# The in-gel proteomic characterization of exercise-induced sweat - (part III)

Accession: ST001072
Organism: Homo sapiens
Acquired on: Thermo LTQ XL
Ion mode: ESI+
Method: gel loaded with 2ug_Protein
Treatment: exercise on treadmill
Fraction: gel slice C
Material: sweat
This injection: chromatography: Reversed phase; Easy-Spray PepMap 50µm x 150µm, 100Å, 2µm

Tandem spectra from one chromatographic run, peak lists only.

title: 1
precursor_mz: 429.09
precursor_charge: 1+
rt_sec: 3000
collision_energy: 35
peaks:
318.93 [6]
340.98 [100]
358.29 [6]
411.04 [9]
//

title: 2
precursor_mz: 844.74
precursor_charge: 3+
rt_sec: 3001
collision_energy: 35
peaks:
769.69 [41]
785.52 [38]
801.35 [39]
801.99 [42]
809.90 [37]
824.50 [100]
827.19 [35]
898.46 [35]
1066.20 [59]
1140.83 [33]
//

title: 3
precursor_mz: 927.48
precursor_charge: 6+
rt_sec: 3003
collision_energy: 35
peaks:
780.32 [73]
900.30 [58]
904.21 [62]
957.69 [57]
968.77 [70]
1130.10 [54]
1144.64 [50]
1179.72 [58]
1201.19 [100]
1296.83 [52]
//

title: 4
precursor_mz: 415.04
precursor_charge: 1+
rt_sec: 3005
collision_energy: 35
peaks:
326.93 [100]
344.87 [8]
396.29 [9]
397.10 [11]
399.11 [5]
//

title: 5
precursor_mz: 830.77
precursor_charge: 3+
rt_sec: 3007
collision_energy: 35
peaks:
644.50 [18]
882.14 [41]
955.44 [72]
956.30 [49]
990.95 [69]
991.61 [66]
1047.85 [100]
1104.04 [31]
1104.66 [58]
1153.92 [61]
//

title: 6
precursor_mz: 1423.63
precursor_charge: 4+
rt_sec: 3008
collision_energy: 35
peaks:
843.28 [62]
1290.34 [76]
1307.42 [52]
1309.31 [77]
1345.90 [57]
1350.31 [100]
1405.69 [76]
1616.62 [100]
1723.02 [95]
1786.75 [71]
//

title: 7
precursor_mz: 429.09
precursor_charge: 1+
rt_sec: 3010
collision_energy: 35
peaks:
318.92 [7]
341.00 [100]
358.29 [5]
358.96 [5]
410.93 [8]
//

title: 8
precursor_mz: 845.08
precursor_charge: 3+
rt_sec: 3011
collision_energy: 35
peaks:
785.43 [59]
801.69 [44]
810.16 [56]
824.55 [100]
827.60 [85]
833.92 [62]
1065.46 [62]
1066.34 [88]
1140.65 [46]
1254.17 [48]
//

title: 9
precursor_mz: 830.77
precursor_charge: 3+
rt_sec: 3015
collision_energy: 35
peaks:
701.28 [22]
882.23 [28]
955.44 [40]
956.12 [46]
962.66 [18]
991.33 [100]
1047.85 [79]
1104.13 [36]
1104.78 [37]
1153.89 [39]
//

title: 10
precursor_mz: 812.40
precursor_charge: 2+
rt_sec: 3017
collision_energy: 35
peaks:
409.23 [37]
538.42 [54]
701.37 [100]
705.48 [30]
793.63 [26]
923.38 [79]
961.53 [58]
1086.54 [54]
1149.67 [90]
1215.34 [35]
//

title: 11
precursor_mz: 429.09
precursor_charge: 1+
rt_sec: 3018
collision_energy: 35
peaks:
318.92 [5]
341.07 [100]
358.69 [9]
410.82 [10]
//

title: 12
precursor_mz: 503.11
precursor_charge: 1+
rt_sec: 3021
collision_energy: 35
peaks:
221.05 [7]
281.05 [100]
298.69 [9]
341.19 [14]
388.27 [4]
415.00 [31]
443.18 [5]
466.95 [5]
484.26 [12]
485.12 [29]
//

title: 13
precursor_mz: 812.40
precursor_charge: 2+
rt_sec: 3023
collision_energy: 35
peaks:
409.31 [33]
538.31 [40]
701.50 [100]
793.60 [21]
923.53 [69]
961.56 [37]
1086.45 [42]
1149.57 [77]
1215.49 [43]
1449.68 [36]
//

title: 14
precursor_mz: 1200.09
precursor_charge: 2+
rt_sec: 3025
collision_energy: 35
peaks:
989.56 [59]
1047.44 [31]
1117.60 [52]
1139.94 [56]
1161.60 [67]
1172.62 [39]
1177.53 [57]
1182.35 [100]
1231.62 [59]
1619.95 [38]
//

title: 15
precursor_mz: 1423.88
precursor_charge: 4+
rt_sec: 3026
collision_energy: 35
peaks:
1230.41 [33]
1291.32 [39]
1401.97 [32]
1405.61 [37]
1581.99 [100]
1629.84 [30]
1679.10 [85]
1703.82 [75]
1747.12 [29]
1759.06 [31]
//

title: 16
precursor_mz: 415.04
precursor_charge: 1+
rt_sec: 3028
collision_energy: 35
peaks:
326.96 [100]
344.88 [9]
379.12 [5]
396.31 [8]
397.07 [13]
399.03 [5]
//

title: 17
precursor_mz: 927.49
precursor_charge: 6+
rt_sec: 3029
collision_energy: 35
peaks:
780.15 [33]
900.19 [24]
903.47 [40]
909.21 [36]
1001.00 [35]
1129.65 [23]
1158.03 [24]
1182.36 [32]
1197.15 [29]
1201.53 [100]
//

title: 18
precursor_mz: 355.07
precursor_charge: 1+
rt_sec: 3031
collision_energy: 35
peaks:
267.00 [100]
284.94 [13]
337.11 [5]
339.04 [5]
//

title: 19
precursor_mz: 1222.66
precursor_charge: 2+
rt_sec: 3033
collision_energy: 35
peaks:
506.33 [26]
721.25 [28]
820.40 [25]
821.53 [20]
951.54 [24]
1204.98 [19]
1493.88 [100]
1494.91 [36]
1606.85 [52]
1706.13 [29]
//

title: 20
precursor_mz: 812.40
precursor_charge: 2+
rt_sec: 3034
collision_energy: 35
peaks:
409.19 [38]
538.52 [49]
701.47 [84]
923.55 [100]
961.54 [74]
1086.53 [45]
1149.80 [84]
1215.50 [43]
1378.58 [51]
1449.46 [32]
//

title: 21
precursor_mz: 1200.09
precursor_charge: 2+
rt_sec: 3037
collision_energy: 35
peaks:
1087.82 [100]
1117.26 [35]
1124.26 [39]
1128.05 [44]
1185.51 [53]
1230.30 [39]
1346.44 [36]
1365.75 [43]
1491.61 [50]
1802.07 [46]
//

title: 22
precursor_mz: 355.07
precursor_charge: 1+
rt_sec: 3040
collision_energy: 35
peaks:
267.02 [100]
284.91 [15]
//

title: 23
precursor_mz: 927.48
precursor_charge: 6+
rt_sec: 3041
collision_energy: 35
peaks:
867.76 [44]
881.65 [37]
903.54 [53]
908.30 [51]
909.45 [100]
910.68 [37]
974.60 [34]
1132.29 [43]
1144.44 [34]
1201.26 [34]
//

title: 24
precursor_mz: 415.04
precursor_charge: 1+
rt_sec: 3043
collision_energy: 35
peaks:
327.01 [100]
344.78 [10]
396.49 [13]
397.30 [10]
399.08 [4]
//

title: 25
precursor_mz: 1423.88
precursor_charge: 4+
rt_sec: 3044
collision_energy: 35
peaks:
1211.80 [21]
1236.00 [36]
1250.75 [26]
1351.29 [19]
1374.77 [33]
1396.36 [29]
1401.19 [21]
1405.70 [35]
1527.31 [100]
1634.33 [48]
//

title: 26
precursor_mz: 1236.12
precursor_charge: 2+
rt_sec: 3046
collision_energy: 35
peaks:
1187.42 [52]
1193.12 [24]
1216.94 [31]
1217.95 [100]
1218.62 [45]
1522.78 [29]
1651.87 [85]
1723.66 [49]
1766.75 [32]
1941.78 [23]
//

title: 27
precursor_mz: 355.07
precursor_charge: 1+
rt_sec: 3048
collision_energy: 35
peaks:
266.90 [100]
285.04 [14]
337.11 [4]
//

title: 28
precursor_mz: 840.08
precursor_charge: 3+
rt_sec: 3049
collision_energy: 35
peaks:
764.39 [31]
785.51 [23]
796.78 [100]
811.06 [21]
1030.91 [20]
1065.75 [27]
1140.54 [33]
1145.59 [18]
1146.46 [21]
1194.99 [38]
//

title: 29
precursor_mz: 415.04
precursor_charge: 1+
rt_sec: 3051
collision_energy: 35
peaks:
326.42 [10]
327.03 [100]
344.65 [13]
387.10 [5]
396.20 [7]
397.04 [18]
399.17 [5]
//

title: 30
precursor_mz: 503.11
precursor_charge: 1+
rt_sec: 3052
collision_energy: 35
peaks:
220.95 [6]
281.07 [100]
298.18 [6]
298.89 [5]
341.07 [12]
415.07 [25]
443.16 [5]
444.04 [7]
484.22 [10]
485.03 [27]
//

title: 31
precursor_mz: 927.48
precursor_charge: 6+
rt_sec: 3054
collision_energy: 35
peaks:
758.68 [62]
813.22 [56]
858.66 [100]
899.14 [91]
909.07 [92]
957.54 [80]
1034.10 [55]
1158.06 [57]
1179.62 [55]
1181.66 [58]
//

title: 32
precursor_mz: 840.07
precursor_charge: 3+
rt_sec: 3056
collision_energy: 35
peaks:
764.87 [16]
785.49 [21]
796.77 [100]
1030.17 [16]
1065.92 [23]
1140.65 [17]
1145.59 [16]
1146.29 [22]
1194.18 [19]
1194.88 [20]
//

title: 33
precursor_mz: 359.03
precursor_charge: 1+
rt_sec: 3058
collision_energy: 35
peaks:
267.94 [8]
268.94 [9]
270.03 [18]
271.11 [11]
287.09 [5]
318.06 [10]
323.09 [5]
327.08 [12]
331.17 [6]
340.99 [100]
//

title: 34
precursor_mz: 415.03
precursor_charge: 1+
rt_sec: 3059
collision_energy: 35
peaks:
327.03 [100]
344.83 [9]
396.24 [7]
397.11 [14]
399.09 [4]
//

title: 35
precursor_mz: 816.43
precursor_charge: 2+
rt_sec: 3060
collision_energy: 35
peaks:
681.31 [19]
716.94 [14]
734.28 [32]
796.41 [22]
798.01 [49]
798.99 [40]
898.63 [100]
899.86 [17]
914.41 [13]
986.56 [14]
//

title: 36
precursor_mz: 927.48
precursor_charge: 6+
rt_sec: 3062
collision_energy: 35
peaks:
813.22 [71]
858.42 [64]
899.71 [76]
900.62 [76]
909.43 [100]
997.23 [63]
1006.56 [91]
1008.80 [88]
1070.26 [96]
1160.87 [60]
//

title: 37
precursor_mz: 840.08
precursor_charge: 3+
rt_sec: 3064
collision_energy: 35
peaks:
764.38 [29]
785.41 [26]
796.77 [100]
822.22 [25]
1030.00 [25]
1065.98 [44]
1140.60 [36]
1145.40 [23]
1146.38 [19]
1194.50 [58]
//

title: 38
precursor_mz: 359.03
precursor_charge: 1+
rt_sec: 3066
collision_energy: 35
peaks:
265.03 [5]
269.07 [18]
270.01 [22]
282.15 [7]
318.02 [5]
327.08 [11]
340.25 [16]
341.01 [100]
342.12 [6]
358.99 [7]
//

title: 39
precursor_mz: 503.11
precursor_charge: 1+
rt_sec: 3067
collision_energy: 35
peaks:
221.05 [7]
281.10 [100]
298.81 [8]
341.10 [12]
367.17 [7]
415.08 [35]
418.18 [6]
466.94 [9]
484.25 [17]
485.17 [24]
//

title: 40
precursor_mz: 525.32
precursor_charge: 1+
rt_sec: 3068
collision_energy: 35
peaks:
282.07 [100]
411.22 [5]
430.75 [6]
466.02 [10]
478.91 [5]
489.05 [8]
506.66 [20]
507.30 [34]
508.22 [5]
//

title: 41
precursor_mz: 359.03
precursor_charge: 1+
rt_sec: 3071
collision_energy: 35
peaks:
213.05 [7]
269.10 [16]
269.99 [16]
271.04 [5]
318.02 [5]
326.99 [9]
331.23 [5]
340.39 [16]
341.08 [100]
343.15 [5]
//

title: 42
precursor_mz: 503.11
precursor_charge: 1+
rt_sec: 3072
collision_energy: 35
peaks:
221.12 [10]
281.09 [100]
298.70 [8]
341.01 [10]
366.82 [7]
388.33 [5]
415.06 [26]
483.19 [6]
484.39 [15]
485.24 [19]
//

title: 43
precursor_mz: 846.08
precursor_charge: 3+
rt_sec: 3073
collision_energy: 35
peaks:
769.71 [87]
801.47 [100]
802.16 [98]
810.56 [89]
815.40 [79]
827.09 [92]
827.92 [89]
1031.98 [72]
1066.01 [75]
1153.01 [72]
//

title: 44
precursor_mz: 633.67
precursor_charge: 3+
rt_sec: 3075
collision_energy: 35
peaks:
468.36 [48]
482.90 [53]
518.88 [54]
574.21 [37]
589.39 [45]
597.32 [37]
614.69 [100]
615.31 [85]
616.15 [59]
964.57 [42]
//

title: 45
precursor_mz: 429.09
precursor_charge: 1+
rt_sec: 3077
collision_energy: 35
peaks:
318.92 [5]
341.10 [100]
357.90 [4]
358.77 [8]
410.29 [8]
411.20 [11]
//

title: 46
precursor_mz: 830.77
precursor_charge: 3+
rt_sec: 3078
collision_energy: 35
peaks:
644.56 [27]
882.31 [47]
955.75 [98]
956.75 [27]
991.33 [100]
1047.90 [54]
1048.72 [36]
1103.99 [16]
1104.61 [60]
1154.24 [40]
//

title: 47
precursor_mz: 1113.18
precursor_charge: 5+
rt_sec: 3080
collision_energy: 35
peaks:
959.10 [60]
1041.99 [68]
1049.66 [73]
1053.09 [100]
1094.49 [63]
1095.49 [64]
1176.71 [83]
1291.73 [68]
1334.58 [62]
1343.36 [74]
//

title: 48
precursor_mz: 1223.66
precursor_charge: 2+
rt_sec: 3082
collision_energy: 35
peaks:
506.26 [45]
1135.29 [45]
1201.13 [51]
1205.16 [94]
1365.05 [49]
1493.87 [100]
1607.32 [87]
1608.09 [47]
1706.29 [73]
1707.15 [47]
//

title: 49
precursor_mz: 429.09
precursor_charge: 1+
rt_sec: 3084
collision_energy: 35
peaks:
318.90 [6]
340.97 [100]
358.59 [10]
392.99 [5]
410.18 [5]
411.12 [7]
//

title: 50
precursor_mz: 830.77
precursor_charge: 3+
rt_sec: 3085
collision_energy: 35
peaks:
813.16 [26]
955.87 [71]
956.65 [27]
991.42 [100]
992.18 [33]
1047.51 [34]
1048.34 [53]
1104.05 [27]
1104.86 [37]
1153.76 [28]
//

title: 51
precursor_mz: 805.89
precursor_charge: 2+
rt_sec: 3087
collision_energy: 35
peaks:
538.25 [59]
691.20 [59]
701.39 [79]
746.03 [63]
787.45 [100]
788.36 [48]
909.48 [55]
910.48 [51]
961.56 [63]
1072.49 [72]
//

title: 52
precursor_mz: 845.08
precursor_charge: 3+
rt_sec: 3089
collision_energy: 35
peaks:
769.09 [42]
782.33 [39]
798.22 [39]
801.59 [46]
812.43 [47]
825.20 [52]
826.38 [100]
827.43 [50]
955.23 [41]
1002.92 [47]
//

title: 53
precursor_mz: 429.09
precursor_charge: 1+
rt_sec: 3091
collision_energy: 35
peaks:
318.93 [5]
341.02 [100]
358.68 [11]
393.00 [5]
410.24 [5]
411.12 [9]
//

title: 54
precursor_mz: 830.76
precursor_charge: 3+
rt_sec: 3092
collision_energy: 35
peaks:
812.42 [30]
813.28 [26]
881.89 [26]
955.53 [75]
956.18 [62]
990.90 [76]
991.74 [100]
1047.84 [98]
1104.35 [74]
1153.87 [33]
//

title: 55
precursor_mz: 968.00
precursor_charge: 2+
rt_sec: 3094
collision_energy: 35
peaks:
854.03 [65]
949.49 [100]
950.79 [63]
952.60 [55]
954.91 [66]
990.59 [94]
997.31 [50]
1070.75 [94]
1094.74 [37]
1115.68 [41]
//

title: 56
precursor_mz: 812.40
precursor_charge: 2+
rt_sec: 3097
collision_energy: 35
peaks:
538.20 [51]
701.57 [100]
775.78 [48]
794.20 [80]
923.64 [54]
961.51 [87]
1054.50 [54]
1086.43 [90]
1149.57 [93]
1215.41 [47]
//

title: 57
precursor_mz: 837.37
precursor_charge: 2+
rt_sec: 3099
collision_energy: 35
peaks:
687.21 [31]
722.86 [53]
776.38 [30]
778.03 [28]
790.95 [37]
801.26 [52]
819.12 [100]
820.04 [37]
1001.14 [27]
1057.43 [49]
//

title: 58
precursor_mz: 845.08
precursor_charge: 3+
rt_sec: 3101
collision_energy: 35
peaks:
718.08 [28]
785.33 [41]
799.07 [28]
823.83 [27]
825.12 [43]
826.48 [100]
827.37 [44]
829.41 [27]
1065.47 [29]
1201.20 [28]
//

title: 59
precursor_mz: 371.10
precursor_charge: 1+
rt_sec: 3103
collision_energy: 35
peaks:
256.95 [13]
259.02 [4]
277.00 [17]
282.20 [4]
352.38 [6]
353.08 [19]
355.08 [100]
//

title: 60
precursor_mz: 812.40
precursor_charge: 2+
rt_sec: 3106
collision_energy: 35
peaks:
538.25 [47]
663.29 [37]
701.41 [100]
705.99 [38]
794.97 [47]
923.46 [65]
961.51 [77]
1086.60 [43]
1149.69 [100]
1215.62 [45]
//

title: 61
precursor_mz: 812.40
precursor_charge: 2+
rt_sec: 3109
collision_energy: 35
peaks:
538.27 [35]
701.46 [56]
793.88 [100]
800.10 [34]
961.52 [45]
1086.72 [50]
1149.44 [39]
1150.05 [43]
1215.49 [34]
1449.77 [35]
//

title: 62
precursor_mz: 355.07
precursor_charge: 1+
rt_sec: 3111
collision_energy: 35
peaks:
267.01 [100]
284.92 [13]
//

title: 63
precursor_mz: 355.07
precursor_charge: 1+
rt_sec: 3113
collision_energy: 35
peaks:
267.03 [100]
285.01 [14]
337.04 [4]
339.01 [5]
//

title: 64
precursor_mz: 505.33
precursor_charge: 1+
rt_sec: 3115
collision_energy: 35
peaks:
280.99 [36]
282.03 [14]
283.14 [50]
390.81 [12]
417.00 [23]
445.88 [22]
447.33 [18]
484.98 [14]
487.07 [100]
488.00 [13]
//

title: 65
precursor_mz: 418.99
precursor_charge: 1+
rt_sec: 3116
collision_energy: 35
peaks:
324.08 [58]
325.10 [20]
329.89 [17]
330.94 [13]
382.84 [14]
399.51 [13]
400.36 [45]
401.12 [100]
403.14 [23]
419.11 [13]
//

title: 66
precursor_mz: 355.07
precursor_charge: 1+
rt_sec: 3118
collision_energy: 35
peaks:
267.02 [100]
284.97 [13]
337.12 [4]
339.11 [4]
//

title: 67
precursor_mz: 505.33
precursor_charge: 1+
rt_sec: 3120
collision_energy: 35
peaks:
281.08 [60]
282.10 [30]
283.10 [79]
417.11 [28]
446.12 [27]
447.33 [28]
469.14 [17]
486.53 [30]
487.18 [100]
488.15 [22]
//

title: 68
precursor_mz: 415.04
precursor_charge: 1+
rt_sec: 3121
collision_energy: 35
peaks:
326.96 [100]
344.86 [10]
396.45 [12]
397.16 [17]
399.15 [7]
//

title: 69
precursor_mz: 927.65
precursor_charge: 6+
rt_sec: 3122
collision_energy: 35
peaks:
843.56 [38]
855.05 [40]
897.16 [61]
903.50 [81]
909.08 [100]
915.65 [38]
1138.38 [47]
1201.52 [92]
1221.18 [48]
1274.20 [51]
//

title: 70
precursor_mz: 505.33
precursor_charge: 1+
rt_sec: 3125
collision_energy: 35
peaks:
281.10 [60]
282.13 [34]
283.14 [94]
331.41 [34]
417.17 [56]
429.24 [30]
445.88 [30]
447.21 [41]
486.53 [37]
487.23 [100]
//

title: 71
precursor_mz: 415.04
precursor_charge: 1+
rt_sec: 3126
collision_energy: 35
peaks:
326.99 [100]
344.36 [5]
344.97 [7]
396.39 [7]
397.15 [16]
//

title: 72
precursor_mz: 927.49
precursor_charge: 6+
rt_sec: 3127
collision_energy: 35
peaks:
780.10 [64]
813.06 [95]
851.34 [62]
881.79 [54]
896.47 [45]
905.55 [59]
908.31 [79]
909.77 [100]
948.17 [62]
968.55 [71]
//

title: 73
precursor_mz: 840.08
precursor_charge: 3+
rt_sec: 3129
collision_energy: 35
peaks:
764.52 [66]
796.48 [100]
820.04 [47]
821.20 [78]
822.29 [77]
898.35 [53]
969.32 [39]
1030.53 [37]
1065.63 [52]
1194.55 [48]
//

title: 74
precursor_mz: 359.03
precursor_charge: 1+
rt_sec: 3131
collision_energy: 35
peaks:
268.08 [8]
269.04 [23]
269.98 [21]
270.96 [13]
299.18 [9]
326.97 [11]
339.41 [7]
340.47 [16]
341.18 [100]
358.77 [7]
//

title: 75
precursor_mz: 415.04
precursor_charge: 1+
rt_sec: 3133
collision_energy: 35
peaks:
321.03 [6]
326.96 [100]
344.80 [12]
396.23 [9]
397.08 [13]
399.14 [4]
//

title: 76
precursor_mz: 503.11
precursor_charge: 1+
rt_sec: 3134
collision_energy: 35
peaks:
221.13 [8]
281.01 [100]
298.43 [6]
341.13 [11]
415.15 [29]
444.06 [6]
457.18 [6]
483.69 [6]
484.48 [16]
485.16 [23]
//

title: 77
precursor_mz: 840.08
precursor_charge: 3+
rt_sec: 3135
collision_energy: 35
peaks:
574.74 [42]
703.86 [47]
785.39 [43]
796.48 [78]
821.89 [100]
822.59 [35]
1030.14 [29]
1066.05 [41]
1140.72 [34]
1194.45 [55]
//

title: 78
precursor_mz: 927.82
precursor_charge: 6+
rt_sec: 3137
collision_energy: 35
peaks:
758.54 [38]
779.86 [45]
904.12 [81]
909.33 [36]
957.60 [36]
996.87 [50]
1129.60 [43]
1144.37 [53]
1182.00 [33]
1201.53 [100]
//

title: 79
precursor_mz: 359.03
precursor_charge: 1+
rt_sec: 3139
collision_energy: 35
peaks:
268.23 [7]
269.12 [14]
270.02 [25]
271.05 [7]
299.17 [6]
317.95 [6]
327.02 [13]
339.37 [8]
340.43 [30]
341.09 [100]
//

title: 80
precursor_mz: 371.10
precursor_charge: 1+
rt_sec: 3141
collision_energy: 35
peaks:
146.93 [4]
256.97 [5]
258.98 [5]
277.05 [10]
283.11 [5]
352.21 [4]
353.13 [25]
355.00 [100]
//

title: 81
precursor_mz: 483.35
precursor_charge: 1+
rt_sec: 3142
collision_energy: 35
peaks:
175.02 [23]
290.78 [10]
369.09 [13]
389.23 [14]
425.15 [13]
437.07 [17]
438.98 [19]
455.18 [12]
462.79 [14]
465.02 [100]
//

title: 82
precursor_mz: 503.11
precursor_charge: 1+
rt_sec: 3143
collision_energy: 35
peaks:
221.08 [5]
264.97 [4]
281.03 [100]
298.39 [7]
341.02 [10]
415.03 [27]
443.69 [9]
467.33 [5]
484.42 [10]
485.18 [15]
//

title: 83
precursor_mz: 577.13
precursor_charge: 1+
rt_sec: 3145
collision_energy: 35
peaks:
221.08 [20]
280.99 [25]
355.15 [54]
415.07 [23]
462.93 [20]
517.98 [29]
540.92 [17]
556.87 [24]
558.33 [42]
559.11 [100]
//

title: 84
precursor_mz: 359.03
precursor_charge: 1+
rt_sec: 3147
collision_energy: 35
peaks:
268.08 [6]
269.10 [23]
270.03 [23]
271.10 [9]
287.02 [7]
315.00 [5]
327.02 [17]
339.26 [9]
340.49 [33]
341.12 [100]
//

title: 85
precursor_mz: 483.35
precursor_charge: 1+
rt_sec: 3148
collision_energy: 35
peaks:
175.05 [23]
233.05 [23]
290.77 [14]
368.95 [17]
388.97 [14]
447.63 [12]
463.15 [21]
464.52 [27]
465.13 [100]
466.05 [27]
//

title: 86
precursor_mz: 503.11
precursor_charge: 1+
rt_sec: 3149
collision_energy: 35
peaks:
221.01 [6]
281.07 [100]
298.50 [6]
341.09 [9]
415.04 [25]
443.46 [5]
466.97 [4]
484.23 [8]
485.03 [26]
//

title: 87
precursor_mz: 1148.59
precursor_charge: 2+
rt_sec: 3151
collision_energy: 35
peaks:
924.41 [43]
1074.38 [77]
1094.61 [41]
1107.55 [38]
1130.39 [100]
1131.46 [75]
1262.46 [74]
1315.53 [55]
1372.98 [49]
1790.56 [37]
//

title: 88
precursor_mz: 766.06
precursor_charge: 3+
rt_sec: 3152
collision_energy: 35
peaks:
652.00 [71]
707.00 [58]
729.95 [49]
743.88 [81]
745.69 [53]
747.29 [60]
748.16 [100]
748.78 [49]
751.27 [49]
981.54 [65]
//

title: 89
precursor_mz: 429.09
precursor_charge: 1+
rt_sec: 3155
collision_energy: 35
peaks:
319.11 [5]
341.03 [100]
358.31 [9]
410.28 [5]
411.09 [8]
//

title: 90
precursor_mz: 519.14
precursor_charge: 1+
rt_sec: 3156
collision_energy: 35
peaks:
281.08 [100]
459.37 [34]
460.09 [28]
480.82 [21]
483.24 [25]
499.08 [32]
500.49 [100]
501.21 [94]
502.30 [25]
503.18 [34]
//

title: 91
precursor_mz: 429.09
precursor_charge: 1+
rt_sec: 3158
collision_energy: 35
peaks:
318.89 [5]
341.02 [100]
358.57 [9]
411.09 [11]
//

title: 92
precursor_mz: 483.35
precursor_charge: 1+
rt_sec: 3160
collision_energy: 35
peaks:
175.15 [13]
232.56 [11]
233.21 [19]
291.17 [12]
389.06 [11]
423.46 [22]
424.14 [17]
439.08 [20]
463.04 [17]
465.05 [100]
//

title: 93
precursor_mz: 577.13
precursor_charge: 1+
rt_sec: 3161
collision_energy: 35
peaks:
221.16 [23]
281.02 [28]
355.13 [37]
415.05 [37]
463.19 [24]
483.05 [35]
517.88 [25]
557.01 [26]
558.37 [74]
559.19 [100]
//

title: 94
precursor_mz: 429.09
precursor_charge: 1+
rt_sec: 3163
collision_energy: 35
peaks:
319.02 [6]
341.06 [100]
358.67 [9]
410.29 [5]
411.07 [8]
//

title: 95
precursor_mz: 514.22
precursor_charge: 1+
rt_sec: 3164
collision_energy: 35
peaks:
328.17 [100]
329.20 [21]
343.57 [4]
399.85 [6]
455.10 [10]
470.29 [6]
495.18 [13]
496.13 [29]
497.21 [4]
//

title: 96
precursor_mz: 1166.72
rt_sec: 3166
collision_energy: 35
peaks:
889.05 [39]
1103.44 [24]
1117.32 [68]
1118.03 [81]
1129.49 [60]
1135.23 [23]
1140.10 [61]
1142.54 [30]
1148.51 [75]
1153.26 [100]
//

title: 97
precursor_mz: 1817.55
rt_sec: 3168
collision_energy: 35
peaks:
1253.01 [100]
//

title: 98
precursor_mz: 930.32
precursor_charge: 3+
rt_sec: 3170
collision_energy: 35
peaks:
816.48 [48]
849.53 [74]
858.64 [65]
870.63 [71]
909.49 [75]
911.55 [58]
912.28 [62]
999.00 [100]
1005.57 [56]
1129.17 [66]
//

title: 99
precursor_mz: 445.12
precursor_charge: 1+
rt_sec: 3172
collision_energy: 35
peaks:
341.04 [24]
400.87 [5]
426.96 [22]
428.89 [100]
//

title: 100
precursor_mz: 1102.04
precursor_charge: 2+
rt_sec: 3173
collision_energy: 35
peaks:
1065.51 [4]
1070.54 [11]
1071.28 [8]
1074.53 [6]
1079.91 [100]
1080.94 [6]
1184.37 [4]
//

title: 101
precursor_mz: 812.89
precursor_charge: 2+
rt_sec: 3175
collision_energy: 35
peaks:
409.37 [43]
538.35 [42]
701.44 [100]
794.26 [49]
794.96 [95]
923.46 [83]
961.67 [43]
1085.81 [34]
1149.67 [68]
1215.61 [50]
//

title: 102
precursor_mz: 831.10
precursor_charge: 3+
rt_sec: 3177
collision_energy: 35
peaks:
801.74 [36]
812.30 [61]
813.34 [51]
815.61 [31]
896.39 [41]
955.81 [67]
991.11 [100]
992.00 [41]
1047.65 [38]
1104.02 [33]
//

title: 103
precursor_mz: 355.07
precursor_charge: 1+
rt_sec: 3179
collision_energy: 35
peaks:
266.93 [100]
284.96 [14]
337.08 [5]
//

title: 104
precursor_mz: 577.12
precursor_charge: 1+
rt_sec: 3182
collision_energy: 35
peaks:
281.12 [29]
354.95 [38]
415.13 [16]
463.01 [47]
489.09 [17]
518.03 [42]
531.02 [17]
541.08 [30]
558.24 [37]
559.21 [100]
//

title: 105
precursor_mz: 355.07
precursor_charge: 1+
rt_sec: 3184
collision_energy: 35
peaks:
267.05 [100]
284.85 [14]
337.17 [4]
339.07 [4]
//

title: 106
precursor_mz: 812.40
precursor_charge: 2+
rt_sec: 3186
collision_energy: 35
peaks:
538.50 [71]
697.96 [48]
701.42 [86]
705.35 [39]
752.79 [79]
776.17 [40]
793.84 [100]
794.75 [36]
961.44 [73]
1149.77 [70]
//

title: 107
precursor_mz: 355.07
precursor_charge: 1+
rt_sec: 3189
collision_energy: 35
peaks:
267.03 [100]
284.95 [14]
339.06 [5]
//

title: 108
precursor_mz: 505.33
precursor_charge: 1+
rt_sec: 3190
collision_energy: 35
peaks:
281.07 [41]
282.26 [20]
283.18 [42]
371.44 [16]
417.20 [30]
446.14 [24]
447.21 [20]
464.00 [14]
485.00 [14]
486.98 [100]
//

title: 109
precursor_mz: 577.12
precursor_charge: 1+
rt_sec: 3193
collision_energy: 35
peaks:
221.10 [29]
280.93 [39]
355.14 [36]
415.22 [54]
463.15 [36]
531.05 [32]
535.91 [29]
558.43 [95]
559.07 [100]
562.02 [29]
//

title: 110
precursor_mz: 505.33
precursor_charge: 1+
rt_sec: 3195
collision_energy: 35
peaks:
281.03 [35]
282.04 [28]
283.05 [56]
391.00 [23]
417.17 [17]
446.25 [20]
458.97 [18]
461.11 [16]
487.08 [100]
488.00 [29]
//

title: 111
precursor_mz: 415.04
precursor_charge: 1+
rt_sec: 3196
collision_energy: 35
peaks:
326.99 [100]
344.97 [7]
396.20 [5]
397.05 [16]
//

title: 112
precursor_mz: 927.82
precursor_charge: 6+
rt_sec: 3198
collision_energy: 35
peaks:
897.14 [100]
903.64 [83]
909.05 [71]
909.77 [69]
944.01 [94]
968.43 [64]
1053.64 [74]
1111.08 [63]
1144.60 [65]
1201.24 [100]
//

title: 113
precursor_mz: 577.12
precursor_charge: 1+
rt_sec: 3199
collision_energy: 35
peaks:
221.11 [27]
281.16 [22]
355.11 [26]
518.20 [23]
531.16 [22]
533.22 [25]
541.02 [26]
557.19 [26]
558.26 [24]
559.02 [100]
//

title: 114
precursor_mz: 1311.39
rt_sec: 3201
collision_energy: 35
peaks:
918.32 [56]
1021.11 [26]
1045.74 [33]
1067.64 [25]
1076.64 [21]
1149.97 [67]
1182.76 [19]
1190.42 [34]
1268.15 [42]
1281.42 [100]
//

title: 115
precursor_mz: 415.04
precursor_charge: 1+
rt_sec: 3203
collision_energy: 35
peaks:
326.95 [100]
344.84 [8]
396.28 [7]
397.10 [14]
399.16 [6]
//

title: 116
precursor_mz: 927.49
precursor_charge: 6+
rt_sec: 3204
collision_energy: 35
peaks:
868.14 [40]
908.54 [76]
909.25 [56]
992.39 [76]
1008.93 [49]
1063.24 [49]
1070.48 [57]
1086.96 [100]
1181.84 [39]
1343.80 [37]
//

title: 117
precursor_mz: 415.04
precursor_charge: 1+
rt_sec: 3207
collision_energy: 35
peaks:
321.05 [4]
327.00 [100]
344.81 [11]
396.38 [9]
397.09 [15]
399.00 [4]
//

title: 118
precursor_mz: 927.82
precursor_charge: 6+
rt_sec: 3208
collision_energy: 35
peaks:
854.17 [33]
882.37 [18]
903.93 [38]
909.25 [38]
973.15 [24]
1001.16 [22]
1062.25 [18]
1144.55 [16]
1201.56 [100]
1297.06 [17]
//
